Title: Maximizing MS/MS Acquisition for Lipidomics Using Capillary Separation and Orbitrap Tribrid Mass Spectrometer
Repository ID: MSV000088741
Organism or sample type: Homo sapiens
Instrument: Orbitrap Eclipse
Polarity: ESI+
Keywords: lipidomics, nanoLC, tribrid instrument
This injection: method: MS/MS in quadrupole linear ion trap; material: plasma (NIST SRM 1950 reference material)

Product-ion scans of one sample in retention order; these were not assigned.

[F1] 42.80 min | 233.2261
54.8960 <17>
57.0111 <100>
69.0361 <17>
81.0960 <20>
92.9670 <25>
95.1010 <20>
105.0710 <21>
107.0750 <34>
121.1130 <31>
131.0371 <16>
135.0560 <30>
145.0180 <31>
159.0400 <20>
162.9760 <25>
173.1410 <21>
178.1611 <20>
187.2050 <25>
215.0220 <17>

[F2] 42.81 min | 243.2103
54.8921 <72>
57.0061 <100>
81.0200 <83>
95.0751 <59>
104.9810 <62>
107.1360 <46>
109.0960 <78>
133.1150 <53>
135.0840 <69>
143.0660 <39>
145.0590 <42>
147.0721 <83>
149.1000 <41>
161.0470 <64>
173.2120 <35>
187.1150 <67>
201.1080 <56>
225.1600 <35>

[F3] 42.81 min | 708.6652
94.9240 <38>
108.9861 <40>
184.2200 <53>
189.0410 <40>
304.9611 <36>
372.1900 <38>
376.1461 <42>
380.8010 <35>
440.8311 <32>
465.1930 <46>
495.4770 <75>
500.9660 <34>
524.9730 <100>
599.6080 <37>
626.5660 <49>
655.4010 <48>
663.4550 <42>
690.7870 <75>

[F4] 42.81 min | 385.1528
72.9840 <22>
90.9210 <34>
149.0390 <35>
150.9830 <19>
167.1040 <33>
221.0600 <36>
223.0270 <42>
225.1040 <78>
226.0450 <27>
227.0170 <100>
228.8970 <17>
239.0460 <31>
240.1630 <21>
240.9920 <38>
297.0821 <26>
299.1310 <28>
301.0520 <39>
359.0070 <18>

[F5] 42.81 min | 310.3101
56.9371 <33>
58.9141 <52>
59.9960 <10>
69.0701 <18>
71.0881 <15>
85.0670 <10>
94.9720 <9>
97.0470 <30>
101.0861 <100>
107.0731 <9>
111.0720 <18>
120.9700 <12>
123.0320 <15>
148.9801 <15>
233.2120 <10>
264.9190 <14>
275.1270 <11>
293.2160 <13>

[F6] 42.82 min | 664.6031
369.3771 <25>
386.8361 <7>
414.6910 <25>
429.8560 <14>
439.1240 <6>
440.2220 <21>
456.7710 <16>
471.7630 <16>
495.3181 <42>
496.2610 <100>
498.8751 <23>
513.7800 <27>
540.8771 <38>
551.2990 <27>
552.3391 <100>
607.5001 <7>
608.3831 <66>
622.8640 <31>

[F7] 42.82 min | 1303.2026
121.0810 <7>
125.0180 <9>
127.0210 <7>
146.9180 <16>
186.9030 <5>
219.1470 <5>
233.1410 <7>
369.3250 <100>
369.7540 <6>
415.2870 <8>
523.7631 <7>
634.6271 <11>
638.6390 <6>
666.6550 <16>
1120.9750 <9>
1143.5220 <15>

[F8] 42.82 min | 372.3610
57.0291 <40>
73.0220 <51>
73.9900 <20>
91.0311 <60>
92.0280 <22>
101.1300 <65>
102.0950 <20>
111.0250 <84>
112.0560 <29>
129.0121 <100>
129.9830 <41>
147.0190 <67>
147.9471 <32>
267.2201 <21>
285.0420 <31>
285.9930 <97>
356.0510 <53>
358.7340 <55>

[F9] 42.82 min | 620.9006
264.3160 <66>
358.7870 <31>
401.8080 <28>
414.6610 <99>
415.1530 <41>
428.4100 <17>
429.3740 <32>
429.8461 <47>
457.1400 <22>
471.7300 <67>
498.8000 <92>
499.2090 <26>
512.9800 <16>
513.7791 <100>
527.8470 <25>
538.8820 <15>
540.6180 <17>
540.9830 <86>

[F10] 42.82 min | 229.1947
54.9841 <94>
56.8890 <39>
69.0070 <100>
83.0591 <57>
88.0300 <69>
89.0410 <34>
95.0460 <74>
100.0780 <96>
101.0580 <28>
105.0040 <37>
108.0640 <51>
114.0560 <65>
114.9980 <49>
119.1150 <27>
121.0410 <34>
133.0961 <30>
150.9590 <56>
159.0721 <41>

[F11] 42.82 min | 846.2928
149.0040 <48>
184.1740 <19>
220.9800 <100>
225.0030 <98>
238.8620 <44>
239.1980 <43>
281.0480 <28>
286.2090 <29>
295.0180 <50>
299.0150 <41>
313.0891 <17>
368.8760 <21>
417.7661 <19>
450.5050 <15>
549.4380 <81>
573.3500 <21>
573.6980 <41>
575.4951 <75>

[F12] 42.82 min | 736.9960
74.0900 <95>
102.0511 <26>
153.1050 <20>
384.7410 <91>
426.6920 <72>
427.1591 <33>
440.6610 <24>
468.8450 <32>
482.9761 <20>
483.8411 <28>
510.9790 <82>
525.9050 <62>
537.6950 <26>
542.7830 <26>
552.9301 <96>
619.9360 <70>
658.5250 <20>
658.9880 <100>

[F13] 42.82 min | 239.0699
44.9521 <43>
56.9211 <39>
58.9330 <9>
69.0800 <11>
73.0090 <32>
81.0100 <12>
89.0050 <37>
91.0330 <70>
95.1170 <20>
97.1340 <12>
105.0220 <38>
111.0900 <9>
119.0410 <14>
123.1451 <27>
133.1250 <23>
155.0610 <8>
179.0870 <10>
221.1371 <100>

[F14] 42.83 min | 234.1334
54.9100 <17>
57.0020 <19>
70.9800 <8>
89.1270 <16>
93.0490 <10>
99.1061 <17>
101.1001 <12>
111.0790 <59>
117.0980 <7>
128.9470 <14>
147.0030 <6>
154.9970 <84>
173.0410 <97>
177.8130 <6>
187.9570 <8>
199.1280 <12>
206.0570 <6>
217.0311 <100>

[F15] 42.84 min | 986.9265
81.0240 <10>
102.0830 <57>
109.0630 <12>
135.1450 <19>
147.1801 <14>
189.1260 <11>
286.0291 <11>
292.0010 <13>
303.0370 <13>
321.2801 <16>
338.3321 <100>
369.3380 <60>
384.0680 <15>
384.7551 <11>
552.8690 <11>
783.0510 <11>
806.6620 <11>
932.9870 <11>

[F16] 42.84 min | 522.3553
72.9060 <3>
85.9880 <4>
95.0610 <2>
102.1421 <6>
104.1141 <81>
183.9621 <100>
233.0860 <3>
237.0970 <3>
257.9361 <4>
285.0061 <2>
301.8600 <3>
339.2061 <6>
358.8971 <9>
429.1441 <8>
445.2650 <4>
451.4350 <3>
486.2170 <3>
504.3311 <13>

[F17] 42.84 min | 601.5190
66.9520 <54>
69.0181 <29>
81.0810 <98>
93.1051 <29>
95.1020 <100>
96.0710 <27>
97.0601 <39>
107.0730 <20>
109.1141 <57>
121.0240 <43>
123.1240 <33>
135.0800 <32>
149.0280 <21>
263.2550 <21>
266.2271 <24>
412.7720 <19>
454.8180 <21>
511.7640 <23>

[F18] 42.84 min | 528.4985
85.1091 <5>
88.9811 <2>
102.0941 <38>
104.1131 <64>
184.1030 <100>
511.4240 <20>

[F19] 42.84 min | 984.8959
85.0670 <23>
100.0970 <12>
308.9710 <7>
331.2740 <9>
357.0101 <9>
502.0650 <16>
511.2380 <7>
578.2730 <7>
589.6740 <7>
596.0760 <12>
714.6690 <8>
732.5370 <9>
737.2361 <10>
773.7940 <7>
787.3041 <9>
813.6371 <7>
852.9270 <14>
984.9030 <100>

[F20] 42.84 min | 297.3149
54.9320 <26>
57.0771 <31>
69.0370 <20>
71.0551 <12>
73.0600 <19>
81.0011 <18>
83.0040 <14>
85.1070 <13>
91.0260 <22>
93.0541 <11>
95.1250 <12>
121.0910 <12>
225.0300 <39>
226.1350 <16>
227.0291 <100>
228.9880 <21>
281.0781 <13>
283.0700 <20>

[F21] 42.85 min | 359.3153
56.9351 <19>
71.0100 <6>
72.9830 <8>
81.0561 <11>
83.0571 <7>
95.0360 <12>
99.0711 <100>
100.0701 <40>
109.1390 <5>
111.0110 <5>
123.1060 <3>
148.9761 <3>
187.0020 <3>
226.1220 <6>
238.1070 <4>
269.1720 <5>
270.1590 <16>
341.3340 <13>

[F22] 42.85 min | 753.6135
86.0450 <3>
184.1210 <100>
185.1150 <31>
186.0650 <10>
382.8241 <3>
424.8330 <5>
440.6520 <2>
466.7370 <2>
550.7690 <3>
551.1340 <6>
570.6110 <18>
696.4011 <2>

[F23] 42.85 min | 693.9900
369.3760 <35>
370.3510 <42>
383.7280 <21>
426.0220 <20>
426.7760 <11>
439.8950 <8>
440.8830 <10>
441.7541 <9>
467.8351 <34>
468.7281 <8>
509.8881 <35>
524.6291 <10>
525.0510 <28>
552.0400 <100>
583.7420 <11>
584.0790 <15>
633.7950 <12>
634.1010 <10>

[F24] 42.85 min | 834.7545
146.9321 <2>
184.0300 <100>
535.4241 <2>
561.5301 <3>
563.4910 <4>
570.5830 <3>
592.4930 <3>
651.5560 <11>
775.6270 <3>

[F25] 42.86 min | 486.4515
59.0021 <4>
60.0260 <100>
74.0160 <8>
88.0480 <17>
102.1011 <21>
129.0050 <3>
279.1220 <3>
284.8201 <7>
285.2570 <3>
357.7841 <3>
358.7350 <5>
398.3920 <3>
400.2530 <3>
402.4171 <5>
403.1761 <3>
415.3730 <6>
433.3150 <4>
451.5520 <3>

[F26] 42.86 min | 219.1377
44.9151 <40>
45.9280 <15>
55.9091 <18>
83.0211 <52>
84.0500 <26>
101.0330 <22>
101.9980 <18>
111.1071 <75>
112.0540 <61>
129.0580 <28>
142.1510 <14>
155.1090 <38>
156.0390 <100>
160.1470 <19>
161.9450 <16>
172.9870 <19>
174.0060 <41>
200.1970 <20>

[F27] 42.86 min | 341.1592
57.0120 <16>
69.0471 <3>
71.0640 <13>
73.0330 <87>
74.9290 <3>
81.0741 <5>
83.0400 <4>
84.9880 <4>
91.0891 <78>
93.0050 <3>
95.0390 <7>
97.0620 <6>
99.1190 <100>
109.0920 <3>
123.0281 <3>
229.0230 <3>
269.3071 <3>
325.0280 <30>

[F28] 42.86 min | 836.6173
81.0460 <10>
95.0640 <13>
109.0840 <13>
184.0650 <100>
185.0420 <20>
537.4661 <33>
538.5161 <62>
549.5651 <11>
550.5820 <28>
552.5270 <31>
563.4990 <42>
564.5391 <95>
566.5701 <15>
577.5690 <24>
578.5571 <58>
592.6160 <10>
654.6230 <23>
778.5701 <17>

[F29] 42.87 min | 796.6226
86.0410 <6>
129.1281 <2>
184.0291 <100>
185.0501 <15>
186.0620 <2>
239.2110 <2>
523.5341 <14>
524.4530 <22>
551.5530 <6>
552.4501 <12>
614.6210 <2>
738.4310 <2>

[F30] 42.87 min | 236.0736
56.9701 <46>
58.0251 <14>
59.0610 <3>
77.0120 <11>
95.0350 <55>
102.0280 <9>
104.0350 <14>
105.1201 <11>
108.9770 <4>
110.0440 <3>
122.9530 <4>
133.0200 <6>
140.9570 <54>
171.0000 <5>
179.1470 <12>
180.0730 <33>
218.0660 <4>
219.0201 <100>

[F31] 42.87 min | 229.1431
54.9671 <23>
56.9490 <10>
69.0390 <25>
83.1010 <10>
88.0340 <8>
95.0991 <12>
100.0960 <100>
105.0940 <11>
108.0761 <13>
109.0670 <9>
114.1131 <12>
115.0820 <13>
121.1220 <8>
145.0951 <7>
147.1481 <11>
150.9780 <9>
173.0500 <12>
211.0680 <11>

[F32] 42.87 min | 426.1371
58.9410 <3>
80.9560 <3>
100.0900 <6>
101.0410 <16>
111.1471 <4>
121.0181 <5>
228.9790 <95>
270.9820 <66>
288.9090 <6>
349.0530 <21>
355.6530 <100>
356.2060 <29>
356.8931 <3>
369.8980 <5>
383.3830 <8>
383.7710 <13>
384.2000 <13>
398.2800 <8>

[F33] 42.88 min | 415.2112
71.0460 <6>
74.0500 <8>
85.0701 <6>
90.9990 <8>
101.0561 <4>
102.1310 <5>
111.0610 <5>
119.0530 <100>
120.1260 <69>
122.9341 <3>
129.1530 <5>
135.1160 <4>
151.0450 <4>
202.0820 <6>
216.1541 <4>
344.7621 <4>
345.9280 <15>
346.2770 <8>

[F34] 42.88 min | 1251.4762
147.0311 <13>
355.8600 <12>
356.7050 <32>
412.0330 <11>
492.6920 <13>
496.8260 <15>
499.8870 <14>
510.8551 <12>
511.9471 <35>
525.7490 <17>
538.8970 <25>
578.5270 <12>
578.8740 <14>
595.0920 <12>
596.6090 <15>
620.0001 <30>
620.9510 <100>
639.1320 <12>

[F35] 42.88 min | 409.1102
56.9760 <3>
68.9590 <4>
85.0440 <4>
97.0811 <9>
121.0750 <4>
137.1190 <3>
141.9461 <3>
163.1110 <3>
228.9651 <100>
270.9910 <75>
279.1080 <7>
333.1681 <4>
349.0530 <9>
354.7090 <5>
356.9900 <4>
382.8971 <4>
391.4450 <4>
392.3390 <3>

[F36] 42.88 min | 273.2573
69.0600 <39>
81.0020 <34>
83.0510 <27>
95.0490 <57>
104.9980 <45>
107.0530 <43>
109.0820 <65>
119.0880 <66>
121.0820 <53>
133.0620 <62>
135.1030 <31>
147.0461 <100>
149.0711 <26>
161.0760 <68>
163.0590 <36>
175.0701 <28>
189.0540 <34>
255.1821 <56>

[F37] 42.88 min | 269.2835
54.9091 <29>
57.0390 <6>
68.9871 <3>
81.0130 <5>
82.9650 <4>
95.0940 <2>
97.0530 <2>
99.0171 <100>

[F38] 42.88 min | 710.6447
69.0401 <43>
83.0510 <43>
100.0120 <79>
109.0900 <36>
111.1380 <32>
135.0931 <56>
201.1300 <43>
216.0660 <51>
367.2670 <100>
373.3890 <33>
381.3030 <81>
381.6911 <51>
395.3990 <45>
437.0070 <36>
463.7941 <37>
479.2150 <42>
591.6080 <37>
637.2341 <34>

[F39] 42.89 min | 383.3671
57.0221 <27>
67.0760 <12>
68.9281 <13>
81.0720 <19>
95.0080 <26>
96.9781 <15>
109.1140 <22>
123.1060 <26>
135.0670 <23>
147.0800 <34>
149.0360 <11>
161.0760 <31>
175.0971 <18>
197.1160 <16>
212.9031 <11>
215.1770 <11>
327.1290 <70>
355.6841 <100>

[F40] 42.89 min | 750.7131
85.0570 <11>
88.0811 <24>
100.1211 <5>
101.0980 <3>
102.0701 <100>
117.0991 <3>
135.0791 <4>
146.8830 <3>
184.0350 <12>
359.0080 <3>
361.3791 <8>
387.3051 <4>
390.3381 <6>
494.4111 <3>
604.6461 <4>
626.5681 <15>
707.7950 <3>
732.7380 <5>

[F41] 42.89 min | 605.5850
67.0790 <6>
68.9890 <8>
71.0100 <8>
80.9840 <20>
82.9940 <11>
85.1110 <10>
95.0950 <20>
97.0191 <12>
109.0140 <9>
111.0510 <6>
121.0350 <8>
123.0880 <7>
135.0461 <6>
265.2010 <9>
299.2931 <46>
346.3021 <45>
570.6140 <37>
605.5850 <100>

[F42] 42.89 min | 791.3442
85.0350 <3>
86.0231 <4>
95.0431 <4>
100.0680 <2>
125.0180 <3>
142.0520 <3>
184.0491 <100>
185.2090 <3>
314.2200 <15>
315.1380 <13>
495.5270 <2>
521.4880 <5>
547.5200 <3>
599.3790 <2>
634.2521 <4>
651.4921 <9>
774.5651 <4>
775.3640 <6>

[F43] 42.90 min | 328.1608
57.0880 <11>
72.9950 <6>
85.0801 <5>
91.1201 <12>
98.9830 <16>
111.0900 <4>
149.0651 <4>
153.0331 <6>
164.1531 <4>
216.0990 <4>
221.0720 <84>
225.0260 <34>
232.9431 <3>
233.9641 <10>
238.1880 <5>
239.0580 <100>
252.2470 <5>
268.0531 <4>

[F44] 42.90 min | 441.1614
85.1111 <3>
95.0380 <4>
97.0681 <4>
99.0831 <100>
102.0281 <2>
109.0291 <3>
159.0000 <9>
180.9240 <8>
198.9800 <3>
265.2550 <7>
351.9830 <24>
352.2881 <15>
352.7310 <4>
356.8270 <21>
370.3390 <3>
370.7690 <6>
381.3940 <4>
385.0490 <2>

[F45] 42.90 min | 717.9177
184.0271 <67>
358.7100 <40>
384.9480 <43>
386.8040 <100>
428.7140 <79>
443.6610 <37>
470.8750 <93>
485.7420 <43>
495.8750 <29>
512.7490 <73>
513.0720 <37>
516.8571 <51>
523.7601 <32>
544.6780 <36>
565.9160 <43>
566.7770 <26>
581.0110 <52>
608.3040 <40>

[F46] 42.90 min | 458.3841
56.9870 <8>
74.0031 <5>
85.0060 <7>
95.0940 <6>
127.1540 <100>
133.0010 <9>
138.8740 <7>
148.9040 <5>
153.0480 <12>
181.0231 <30>
185.2251 <12>
199.0361 <13>
203.0910 <46>
285.3390 <5>
308.3580 <62>
315.1400 <9>
357.8790 <5>
402.2431 <7>

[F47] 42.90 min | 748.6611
74.0500 <38>
82.9980 <6>
100.1060 <43>
102.1380 <4>
125.0170 <3>
146.9410 <4>
184.1350 <100>
185.1531 <5>
375.9210 <3>
385.3650 <10>
492.3140 <4>
537.8730 <4>
561.9501 <3>
624.3800 <4>
624.6840 <8>
684.5380 <4>
685.8500 <3>
730.6741 <6>

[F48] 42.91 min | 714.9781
355.7560 <40>
383.8290 <76>
398.8120 <38>
424.7880 <19>
425.7550 <64>
439.8820 <14>
440.6560 <19>
467.8661 <77>
482.9011 <33>
509.9380 <100>
513.7370 <22>
514.0510 <19>
541.8411 <40>
562.9680 <19>
563.7540 <19>
577.8901 <60>
591.1160 <29>
605.0330 <46>

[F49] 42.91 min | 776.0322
141.9710 <32>
429.8680 <43>
442.8181 <29>
470.8240 <29>
471.8470 <71>
510.8831 <28>
512.8730 <41>
513.8840 <95>
516.6850 <34>
517.7891 <45>
528.9640 <36>
545.6281 <30>
546.0980 <62>
566.9660 <44>
568.1470 <29>
581.7310 <46>
608.8170 <33>
719.0140 <100>

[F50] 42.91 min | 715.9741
356.8661 <23>
384.6530 <29>
386.0070 <24>
399.8480 <20>
400.7000 <23>
401.8101 <20>
426.8250 <41>
427.8340 <77>
468.7761 <28>
469.8270 <69>
484.7070 <25>
511.8600 <100>
515.8411 <44>
543.9410 <29>
564.8290 <19>
565.8610 <26>
580.0000 <63>
607.0230 <59>

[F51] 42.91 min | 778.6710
142.0680 <100>
183.9411 <30>
271.0551 <13>
387.3641 <11>
403.7860 <16>
427.8890 <10>
428.7301 <20>
471.8850 <16>
512.8591 <13>
514.0350 <17>
544.9860 <13>
546.0081 <17>
581.9841 <20>
595.5030 <12>
654.6891 <16>
718.7811 <23>
719.1320 <12>
719.6360 <17>

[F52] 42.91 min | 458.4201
71.0550 <13>
81.0000 <7>
109.0940 <24>
127.0920 <100>
138.9580 <10>
152.9760 <18>
180.9581 <49>
185.1300 <19>
189.1191 <8>
199.2300 <22>
202.0721 <10>
203.0500 <41>
271.9821 <10>
284.6920 <10>
308.3040 <64>
356.8590 <10>
359.2071 <7>
379.7940 <9>

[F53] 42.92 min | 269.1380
54.8990 <71>
55.8930 <27>
56.9281 <76>
69.0431 <41>
70.9810 <63>
80.9891 <27>
85.0670 <19>
95.0151 <19>
100.1090 <100>
109.0190 <27>
154.1470 <18>
158.1201 <100>
168.0560 <33>
175.0680 <15>
184.0551 <18>
228.1670 <21>
234.0401 <15>
242.1860 <14>

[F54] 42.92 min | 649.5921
80.9550 <100>
95.0480 <56>
109.1070 <45>
160.9881 <32>
162.9990 <35>
175.0220 <33>
262.1310 <33>
265.2050 <37>
327.3501 <31>
361.2530 <96>
369.2990 <51>
373.1260 <57>
373.4460 <31>
465.7581 <43>
507.8140 <74>
549.8670 <71>
588.6111 <30>
631.9590 <35>

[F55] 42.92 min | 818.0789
83.1140 <13>
184.0710 <100>
184.9550 <23>
185.9300 <10>
284.7550 <10>
355.1681 <14>
384.7160 <19>
424.9340 <10>
468.8710 <11>
483.7631 <11>
526.1310 <14>
532.0081 <14>
552.9920 <14>
553.4730 <13>
584.9310 <16>
613.6700 <11>
617.3520 <10>
725.1580 <15>

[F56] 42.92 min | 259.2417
54.9670 <20>
69.0310 <26>
81.1161 <23>
83.0031 <21>
95.0650 <48>
101.0061 <25>
105.0991 <51>
107.1010 <23>
109.0871 <25>
110.9930 <34>
119.0960 <58>
123.0190 <47>
129.0421 <23>
133.1300 <51>
135.1360 <28>
147.0320 <100>
161.1590 <31>
216.9940 <22>

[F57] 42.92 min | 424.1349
56.9420 <4>
89.0070 <4>
99.0230 <100>
128.0481 <3>
133.0350 <6>
142.1760 <3>
157.0000 <3>
195.0170 <4>
223.1890 <3>
239.1011 <7>
300.2751 <3>
352.3251 <4>
354.1320 <5>
355.7800 <6>
356.3390 <3>
364.3900 <3>
367.8630 <4>
381.6771 <6>

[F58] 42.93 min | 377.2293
60.0710 <16>
71.0840 <14>
73.9980 <12>
80.9680 <7>
88.0450 <6>
97.0360 <6>
102.0820 <100>
105.0711 <20>
123.0211 <6>
134.9611 <13>
142.1300 <11>
179.1011 <25>
184.2060 <6>
218.0401 <8>
290.2980 <7>
318.2600 <10>
335.1130 <12>
336.1501 <75>

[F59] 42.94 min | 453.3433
83.0440 <7>
84.9831 <6>
95.0890 <7>
99.0120 <5>
100.1250 <10>
105.0061 <6>
189.0950 <6>
198.9931 <6>
209.0991 <26>
210.1010 <35>
226.1931 <10>
227.1200 <6>
285.0360 <6>
336.1080 <21>
393.0441 <7>
435.4020 <100>
435.9380 <6>
444.4761 <5>

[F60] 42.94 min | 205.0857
69.0430 <28>
86.9401 <18>
92.9890 <29>
101.1000 <16>
102.0001 <20>
115.0020 <30>
122.0671 <27>
123.1471 <26>
124.0430 <17>
132.9681 <69>
135.0170 <43>
148.9850 <45>
149.9980 <100>
159.9020 <16>
163.9670 <55>
177.9561 <77>
188.0740 <42>
191.1170 <20>
